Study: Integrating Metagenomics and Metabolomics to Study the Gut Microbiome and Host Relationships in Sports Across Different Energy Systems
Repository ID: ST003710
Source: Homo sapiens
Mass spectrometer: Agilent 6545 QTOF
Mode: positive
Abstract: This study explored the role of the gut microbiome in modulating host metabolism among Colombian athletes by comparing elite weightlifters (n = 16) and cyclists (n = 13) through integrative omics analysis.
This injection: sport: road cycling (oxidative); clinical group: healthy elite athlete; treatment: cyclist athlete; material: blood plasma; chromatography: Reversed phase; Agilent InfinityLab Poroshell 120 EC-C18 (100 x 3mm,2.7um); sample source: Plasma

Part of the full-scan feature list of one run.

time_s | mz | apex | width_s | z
723 | 104.107 | 6.2e4 | 6 | 1
723 | 1065.687 | 5.9e4 | 4 | 1
723 | 184.073 | 5.2e4 | 6 | 1
723 | 560.312 | 3.6e4 | 6 | 1
723 | 1067.671 | 2.8e4 | 5 | 1
723 | 1096.617 | 1.7e4 | 5 | 1
723 | 1054.688 | 1.6e4 | 4 | 2
723 | 621.275 | 1.4e4 | 6 | 1
723 | 1070.162 | 1.2e4 | 4 | 2
723 | 550.315 | 1.0e4 | 5 | 2
723 | 795.011 | 9.1e3 | 4 | 2
724 | 1001.695 | 2.7e4 | 4 | 1
725 | 480.346 | 2.8e5 | 4 | 1
725 | 502.328 | 1.3e4 | 5 | 1
731 | 399.251 | 2.0e4 | 5 | 1
733 | 522.357 | 2.4e5 | 5 | 1
733 | 233.190 | 2.3e4 | 5 | 1
733 | 544.338 | 2.0e4 | 5 | -
734 | 572.372 | 3.3e4 | 5 | 1
735 | 510.356 | 1.6e5 | 5 | 1
735 | 532.338 | 1.4e4 | 4 | 1
742 | 326.379 | 1.2e5 | 6 | 1
745 | 510.357 | 2.9e5 | 5 | 1
745 | 508.377 | 8.1e4 | 5 | 1
745 | 532.339 | 2.3e4 | 5 | 1
746 | 104.107 | 1.1e4 | 5 | -
747 | 548.372 | 5.3e4 | 5 | 1
747 | 223.064 | 8.6e3 | 5 | -
748 | 506.361 | 1.2e4 | 5 | 1
753 | 223.064 | 2.7e4 | 4 | 1
753 | 281.051 | 1.1e4 | 5 | -
753 | 225.043 | 1.0e4 | 4 | 1
755 | 243.175 | 1.5e4 | 5 | 1
756 | 762.559 | 1.5e4 | 6 | 1
757 | 149.024 | 2.5e5 | 5 | 1
757 | 121.029 | 3.4e4 | 5 | 1
757 | 129.018 | 3.1e4 | 5 | 1
757 | 718.533 | 2.3e4 | 5 | 1
757 | 185.081 | 1.9e4 | 5 | 1
757 | 383.205 | 1.4e4 | 6 | 1
757 | 508.377 | 1.4e4 | 5 | 1
757 | 361.223 | 1.2e4 | 5 | 1
757 | 259.155 | 1.1e4 | 5 | -
757 | 111.008 | 1.0e4 | 5 | -
757 | 93.034 | 9.1e3 | 4 | -
757 | 121.039 | 8.7e3 | 5 | -
758 | 782.572 | 4.8e5 | 5 | 1
758 | 758.571 | 3.0e5 | 5 | 1
758 | 760.586 | 1.5e5 | 5 | 1
758 | 810.602 | 1.2e5 | 5 | 1
758 | 786.602 | 1.2e5 | 5 | 1
758 | 808.587 | 7.3e4 | 5 | 1
758 | 494.362 | 3.7e4 | 4 | 1
758 | 794.607 | 3.3e4 | 5 | 1
758 | 768.591 | 3.2e4 | 5 | 1
758 | 732.555 | 2.9e4 | 5 | 1
758 | 744.591 | 1.9e4 | 5 | 1
758 | 756.555 | 1.8e4 | 4 | 1
758 | 703.576 | 1.8e4 | 4 | 1
758 | 780.554 | 1.6e4 | 9 | -
758 | 766.576 | 1.5e4 | 5 | 1
758 | 770.605 | 1.4e4 | 5 | 1
758 | 705.591 | 1.1e4 | 5 | 1
758 | 496.375 | 9.7e3 | 7 | 1
758 | 742.576 | 9.6e3 | 6 | 1
758 | 811.665 | 9.6e3 | 5 | 1
758 | 184.074 | 9.3e3 | 6 | -
758 | 834.602 | 9.3e3 | 6 | 1
758 | 785.647 | 8.6e3 | 5 | -
759 | 674.506 | 2.3e4 | 6 | 1
762 | 630.479 | 2.7e4 | 6 | 1
764 | 586.453 | 2.6e4 | 6 | 1
766 | 542.427 | 2.5e4 | 6 | 1
767 | 498.401 | 2.6e4 | 5 | 1
768 | 339.196 | 1.5e4 | 5 | 1
769 | 430.390 | 6.2e4 | 5 | 1
769 | 454.375 | 1.7e4 | 6 | 1
770 | 482.325 | 1.2e4 | 4 | 1
770 | 410.348 | 9.8e3 | 5 | 1
770 | 341.306 | 9.3e3 | 4 | 1
771 | 349.296 | 1.2e4 | 6 | 1
772 | 428.374 | 7.1e4 | 4 | 1
772 | 854.585 | 9.5e3 | 8 | 1
775 | 360.363 | 2.9e4 | 6 | 1
775 | 810.559 | 2.0e4 | 8 | 1
775 | 104.107 | 1.0e4 | 5 | -
776 | 524.374 | 1.2e6 | 5 | 1
776 | 184.074 | 1.5e5 | 5 | 1
776 | 546.354 | 1.0e5 | 5 | 1
776 | 1047.737 | 3.1e4 | 4 | 1
776 | 562.328 | 2.2e4 | 5 | 1
776 | 125.000 | 1.4e4 | 6 | -
777 | 766.532 | 2.7e4 | 8 | 1
779 | 722.506 | 3.2e4 | 7 | 1
782 | 678.480 | 4.3e4 | 7 | 1
784 | 634.453 | 4.3e4 | 8 | 1
784 | 400.380 | 1.3e4 | 5 | 1
786 | 590.427 | 4.3e4 | 7 | 1
788 | 482.325 | 1.1e5 | 4 | 1
788 | 341.305 | 1.4e4 | 4 | 1
788 | 338.342 | 1.1e4 | 57 | -
790 | 502.374 | 2.2e4 | 6 | 1
790 | 804.553 | 1.7e4 | 23 | 1
791 | 458.348 | 8.8e3 | 9 | 1
792 | 546.400 | 3.2e4 | 14 | 1
792 | 563.331 | 1.4e4 | 9 | 1
793 | 184.074 | 7.1e4 | 6 | 1
793 | 104.107 | 5.7e4 | 7 | 1
794 | 524.384 | 1.5e6 | 4 | -
794 | 525.378 | 1.3e6 | 6 | 1
794 | 1047.740 | 1.2e6 | 5 | 1
794 | 524.492 | 2.9e5 | 4 | -
794 | 1069.719 | 8.5e4 | 5 | 1
794 | 526.427 | 3.4e4 | 6 | -
794 | 506.362 | 2.1e4 | 6 | 1
794 | 552.332 | 1.9e4 | 6 | 2
794 | 1058.720 | 1.7e4 | 5 | 2
794 | 814.014 | 1.6e4 | 4 | 2
794 | 1074.195 | 1.3e4 | 4 | 2
794 | 1085.692 | 1.1e4 | 4 | 1
794 | 550.830 | 9.1e3 | 5 | 2
794 | 626.297 | 8.7e3 | 7 | 1
795 | 546.354 | 1.9e5 | 9 | 1
795 | 562.328 | 4.2e4 | 9 | -
798 | 257.190 | 1.7e4 | 5 | 1
811 | 185.117 | 4.5e4 | 5 | 1
811 | 550.387 | 4.1e4 | 5 | 1
811 | 139.112 | 3.1e4 | 5 | 1
811 | 121.101 | 1.2e4 | 5 | -
811 | 309.204 | 1.1e4 | 11 | 1
814 | 505.351 | 1.1e4 | 5 | 1
816 | 466.330 | 2.2e4 | 5 | 1
816 | 69.070 | 1.5e4 | 5 | -
817 | 111.117 | 3.2e4 | 6 | 1
820 | 510.393 | 5.9e4 | 6 | 1
821 | 508.377 | 3.7e4 | 5 | 1
821 | 512.415 | 8.9e3 | 5 | 1
822 | 521.421 | 1.5e4 | 4 | 1
824 | 325.180 | 9.5e3 | 5 | 1
825 | 336.327 | 1.4e4 | 8 | 1
825 | 538.387 | 9.4e3 | 7 | 1
826 | 363.311 | 8.9e3 | 5 | 1
832 | 619.492 | 1.2e4 | 21 | -
833 | 485.291 | 1.5e4 | 5 | -
833 | 300.291 | 8.7e3 | 5 | -
838 | 805.556 | 1.1e4 | 48 | -
842 | 538.388 | 2.7e4 | 5 | 1
843 | 485.293 | 1.2e6 | 5 | 1
843 | 133.102 | 3.3e5 | 5 | 1
843 | 502.318 | 2.7e5 | 5 | 1
843 | 523.247 | 2.1e5 | 5 | 1
843 | 189.113 | 2.0e5 | 5 | 1
843 | 337.202 | 1.6e5 | 5 | 1
843 | 149.096 | 1.5e5 | 5 | 1
843 | 986.601 | 1.5e5 | 4 | 1
843 | 171.102 | 1.3e5 | 5 | 1
843 | 991.556 | 9.7e4 | 5 | 1
843 | 127.076 | 4.6e4 | 5 | -
843 | 153.091 | 3.9e4 | 5 | 1
843 | 104.062 | 3.7e4 | 5 | -
843 | 1007.529 | 3.5e4 | 4 | 1
843 | 111.081 | 2.8e4 | 5 | -
843 | 351.181 | 2.7e4 | 5 | 1
843 | 516.333 | 2.1e4 | 6 | 1
843 | 85.065 | 2.0e4 | 5 | -
843 | 105.070 | 1.8e4 | 5 | -
843 | 467.280 | 1.8e4 | 5 | 1
843 | 147.081 | 1.4e4 | 5 | -
843 | 103.054 | 1.3e4 | 5 | -
843 | 340.395 | 1.3e4 | 8 | 1
843 | 487.339 | 1.1e4 | 8 | 1
843 | 125.097 | 1.0e4 | 5 | -
844 | 507.273 | 3.1e5 | 5 | 1
844 | 530.349 | 4.4e4 | 5 | 1
844 | 319.191 | 1.9e4 | 5 | 1
844 | 118.086 | 1.4e4 | 19 | -
844 | 586.375 | 9.4e3 | 5 | 1
844 | 129.091 | 9.3e3 | 5 | -
846 | 223.064 | 1.0e4 | 4 | -
848 | 281.248 | 1.6e4 | 4 | 1
848 | 507.366 | 1.4e4 | 4 | 1
849 | 481.351 | 2.6e4 | 4 | 1
852 | 223.064 | 1.8e4 | 4 | -
852 | 352.322 | 1.5e4 | 7 | 1
852 | 281.052 | 1.0e4 | 4 | -
852 | 297.083 | 8.6e3 | 4 | -
853 | 507.273 | 2.1e4 | 8 | -
853 | 501.395 | 1.5e4 | 4 | 1
857 | 507.366 | 1.7e4 | 5 | 1
857 | 75.946 | 1.2e4 | 63 | -
858 | 427.304 | 1.8e4 | 5 | 1
858 | 509.382 | 9.3e3 | 4 | 1
866 | 489.356 | 1.0e4 | 6 | 1
867 | 149.023 | 5.1e4 | 6 | 1
867 | 398.233 | 5.0e4 | 4 | 1
867 | 420.215 | 9.5e3 | 4 | 1
871 | 509.383 | 2.0e4 | 4 | 1
871 | 256.264 | 1.1e4 | 5 | -
874 | 98.961 | 1.5e4 | 149 | -
874 | 672.491 | 8.6e3 | 5 | 1
878 | 572.454 | 1.3e4 | 5 | 1
879 | 628.464 | 8.8e3 | 5 | 1
880 | 311.165 | 2.8e4 | 5 | 1
882 | 310.311 | 1.1e4 | 5 | 1
883 | 584.438 | 1.3e4 | 4 | 1
884 | 675.545 | 1.5e5 | 35 | 1
884 | 697.527 | 2.1e4 | 26 | 1
884 | 812.669 | 1.1e4 | 36 | -
888 | 540.412 | 1.2e4 | 5 | 1
889 | 313.275 | 2.2e4 | 4 | -
891 | 379.227 | 9.3e3 | 4 | 1
892 | 509.382 | 1.0e4 | 5 | -
893 | 368.426 | 1.0e5 | 7 | 1
893 | 496.385 | 1.1e4 | 6 | 1
894 | 552.403 | 3.4e4 | 6 | 1
894 | 282.280 | 1.8e4 | 5 | 1
894 | 269.226 | 1.6e4 | 4 | -
898 | 452.359 | 1.0e4 | 5 | 1
905 | 313.275 | 6.9e4 | 5 | 1
905 | 239.238 | 3.7e4 | 5 | 1
905 | 353.267 | 1.9e4 | 5 | -
905 | 257.248 | 1.8e4 | 5 | -
905 | 109.101 | 1.5e4 | 5 | -
905 | 691.532 | 1.2e4 | 5 | -
905 | 331.285 | 1.2e4 | 5 | -
905 | 123.117 | 1.0e4 | 5 | -
906 | 95.086 | 1.2e4 | 5 | -
906 | 376.319 | 1.1e4 | 5 | 1
907 | 336.327 | 1.3e4 | 6 | 1
908 | 337.168 | 1.6e4 | 4 | -
908 | 535.399 | 9.6e3 | 8 | 1
908 | 619.492 | 8.9e3 | 12 | 1
909 | 782.571 | 4.2e5 | 91 | 1
909 | 810.603 | 3.9e5 | 152 | 1
909 | 808.585 | 2.4e5 | 91 | 1
909 | 828.553 | 8.9e4 | 24 | 1
909 | 832.584 | 7.1e4 | 8 | -
909 | 732.555 | 6.6e4 | 85 | 1
909 | 804.554 | 5.8e4 | 7 | 1
909 | 756.555 | 4.7e4 | 72 | 1
909 | 834.601 | 4.4e4 | 116 | 1
909 | 830.567 | 4.0e4 | 8 | 1
909 | 754.538 | 1.5e4 | 8 | 1
909 | 790.576 | 1.5e4 | 10 | 1
909 | 816.590 | 1.4e4 | 9 | 1
909 | 848.556 | 8.8e3 | 65 | 1
909 | 764.560 | 8.6e3 | 43 | -
910 | 844.527 | 1.1e4 | 51 | -
917 | 732.608 | 1.5e4 | 99 | 1
918 | 810.662 | 3.8e4 | 14 | -
918 | 281.248 | 1.3e4 | 5 | 1
918 | 535.398 | 1.3e4 | 4 | 1
921 | 806.572 | 7.1e5 | 57 | 1
921 | 704.580 | 1.1e5 | 60 | -
921 | 807.633 | 3.9e4 | 6 | -
923 | 512.469 | 1.3e4 | 4 | 1
924 | 538.484 | 1.0e4 | 4 | -
925 | 806.635 | 6.6e4 | 56 | -
927 | 703.576 | 2.7e5 | 55 | -
927 | 723.543 | 3.0e4 | 24 | 1
928 | 701.562 | 4.4e5 | 27 | 1
930 | 705.583 | 2.8e4 | 58 | -
931 | 371.102 | 1.8e4 | 4 | 1
935 | 731.607 | 2.3e4 | 110 | -
936 | 184.074 | 4.4e4 | 94 | -
936 | 807.636 | 3.6e4 | 6 | -
936 | 371.102 | 1.5e4 | 4 | -
938 | 521.421 | 1.2e4 | 12 | 1
949 | 469.390 | 8.3e4 | 4 | 1
949 | 433.369 | 1.8e4 | 4 | 1
949 | 491.372 | 1.2e4 | 5 | 1
949 | 415.358 | 1.1e4 | 4 | 1
949 | 367.358 | 9.2e3 | 4 | -
949 | 451.379 | 9.0e3 | 4 | -
952 | 384.348 | 2.5e4 | 9 | -
952 | 503.410 | 1.4e4 | 7 | 1
953 | 521.421 | 5.5e4 | 8 | 1
954 | 725.558 | 2.2e4 | 12 | 1
954 | 339.381 | 1.7e4 | 11 | -
954 | 561.414 | 1.6e4 | 9 | 1
955 | 219.175 | 7.1e4 | 8 | 1
956 | 801.554 | 1.8e5 | 8 | 1
956 | 406.330 | 7.1e4 | 9 | 1
956 | 321.316 | 2.3e4 | 9 | 1
957 | 338.343 | 7.8e5 | 9 | 1
957 | 422.304 | 1.3e4 | 9 | -
959 | 759.644 | 9.1e4 | 33 | -
959 | 696.652 | 9.5e3 | 23 | 1
959 | 540.500 | 8.7e3 | 4 | -
960 | 281.248 | 2.0e4 | 4 | 1
960 | 563.429 | 2.0e4 | 4 | 1
960 | 745.559 | 1.2e4 | 66 | -
960 | 474.314 | 9.8e3 | 4 | -
960 | 557.457 | 8.6e3 | 5 | -
965 | 469.390 | 2.4e4 | 4 | 1
966 | 785.590 | 2.8e5 | 159 | -
966 | 744.556 | 2.5e4 | 65 | -
966 | 577.483 | 1.3e4 | 7 | 1
966 | 773.591 | 1.1e4 | 151 | -
966 | 797.623 | 9.7e3 | 102 | -
967 | 780.554 | 4.4e5 | 5 | 1
967 | 812.670 | 1.5e4 | 142 | -
967 | 822.542 | 1.2e4 | 32 | 1
967 | 809.650 | 9.7e3 | 129 | -
967 | 824.557 | 9.5e3 | 73 | -
968 | 760.586 | 8.6e5 | 134 | 1
968 | 832.586 | 7.9e4 | 44 | 1
968 | 796.527 | 5.1e4 | 49 | 1
968 | 785.650 | 3.8e4 | 157 | -
968 | 813.619 | 2.9e4 | 180 | -
968 | 798.539 | 1.9e4 | 10 | -
969 | 758.576 | 1.5e6 | 150 | 1
970 | 811.666 | 2.8e4 | 155 | -
970 | 772.588 | 2.3e4 | 149 | -
970 | 813.682 | 1.1e4 | 208 | 1
973 | 772.619 | 1.1e4 | 168 | -
975 | 281.248 | 2.2e4 | 4 | 1
975 | 563.430 | 1.5e4 | 4 | 1
975 | 623.454 | 1.0e4 | 5 | 2
976 | 310.311 | 2.2e4 | 5 | 1
976 | 381.301 | 1.0e4 | 5 | -
976 | 159.066 | 9.2e3 | 4 | -
977 | 763.596 | 1.5e4 | 146 | -
977 | 518.370 | 1.4e4 | 5 | 1
977 | 419.317 | 9.8e3 | 16 | -
978 | 601.441 | 1.8e4 | 5 | 2
978 | 495.405 | 9.1e3 | 5 | 1
979 | 593.479 | 1.2e4 | 7 | 1
980 | 730.540 | 3.2e4 | 45 | 1
980 | 575.468 | 1.4e4 | 6 | 1
981 | 579.427 | 2.3e4 | 6 | 2
984 | 557.414 | 2.1e4 | 6 | 2
986 | 494.568 | 1.2e4 | 6 | 1
987 | 787.664 | 2.8e4 | 21 | -
987 | 535.401 | 1.5e4 | 6 | 2
989 | 513.388 | 1.2e4 | 5 | 2
990 | 647.514 | 1.7e4 | 13 | 1
990 | 336.327 | 1.6e4 | 5 | -
990 | 523.437 | 9.0e3 | 7 | -
991 | 640.589 | 3.6e4 | 6 | 1
991 | 495.405 | 9.8e3 | 4 | 1
992 | 406.330 | 1.3e4 | 7 | 1
992 | 577.484 | 1.3e4 | 5 | 1
992 | 341.306 | 1.1e4 | 5 | -
993 | 340.357 | 9.6e3 | 9 | 1
994 | 666.605 | 1.3e4 | 7 | 1
994 | 610.578 | 9.5e3 | 6 | 1
995 | 792.591 | 2.9e4 | 111 | -
996 | 531.409 | 2.0e4 | 13 | 1
996 | 484.343 | 1.5e4 | 5 | 1
996 | 563.429 | 1.1e4 | 5 | 1
997 | 416.354 | 2.1e4 | 5 | 1
997 | 746.571 | 1.5e4 | 104 | -
998 | 628.196 | 1.7e4 | 4 | 1
998 | 820.620 | 1.2e4 | 113 | -
998 | 371.102 | 9.7e3 | 4 | 1
999 | 793.595 | 1.6e4 | 111 | -
1000 | 787.664 | 2.9e4 | 7 | -
1000 | 730.594 | 1.6e4 | 41 | -
1001 | 366.374 | 1.5e4 | 7 | 1
1003 | 729.592 | 3.0e4 | 49 | -
1004 | 786.603 | 5.2e5 | 134 | -
1004 | 788.612 | 8.0e4 | 135 | 1
1007 | 787.606 | 2.3e5 | 134 | -
1007 | 595.494 | 2.0e4 | 5 | 1
1007 | 746.604 | 1.1e4 | 179 | -
1008 | 836.617 | 2.3e4 | 172 | 1
1009 | 700.558 | 1.4e4 | 6 | -
1010 | 568.429 | 4.5e4 | 5 | 1
1011 | 121.051 | 2.2e4 | 289 | 1
1011 | 521.422 | 1.0e4 | 4 | 1
1012 | 656.533 | 1.7e4 | 5 | 1
1014 | 880.479 | 2.3e4 | 58 | -
1014 | 612.506 | 1.9e4 | 6 | 1
1014 | 814.625 | 1.1e4 | 164 | 1
1014 | 685.437 | 1.1e4 | 21 | -
1015 | 765.544 | 1.2e4 | 28 | -
1016 | 568.479 | 2.0e4 | 5 | 1
1016 | 591.460 | 8.9e3 | 12 | 1
1017 | 664.459 | 1.2e5 | 23 | 1
1017 | 770.603 | 3.2e4 | 124 | -
1018 | 756.556 | 4.7e4 | 45 | -
1018 | 524.453 | 2.1e4 | 5 | 1
1018 | 366.374 | 1.5e4 | 7 | 1
1018 | 680.482 | 3.2e4 | 23 | 1
1018 | 663.508 | 2.8e4 | 9 | -
1018 | 332.332 | 1.2e4 | 179 | -
1018 | 881.482 | 1.2e4 | 63 | -
1018 | 708.513 | 1.1e4 | 21 | 1
1019 | 615.460 | 1.7e4 | 8 | 1
1019 | 480.427 | 1.6e4 | 5 | 1
1019 | 593.478 | 1.4e4 | 10 | 1
1019 | 419.373 | 1.1e4 | 5 | 1
1019 | 547.437 | 9.5e3 | 4 | -
1020 | 522.599 | 2.0e4 | 7 | 1
1020 | 682.547 | 1.2e4 | 6 | 1
1020 | 375.348 | 1.1e4 | 5 | -
1021 | 298.348 | 2.4e4 | 188 | -
1021 | 673.530 | 2.1e4 | 21 | 1
1021 | 882.492 | 1.0e4 | 94 | -
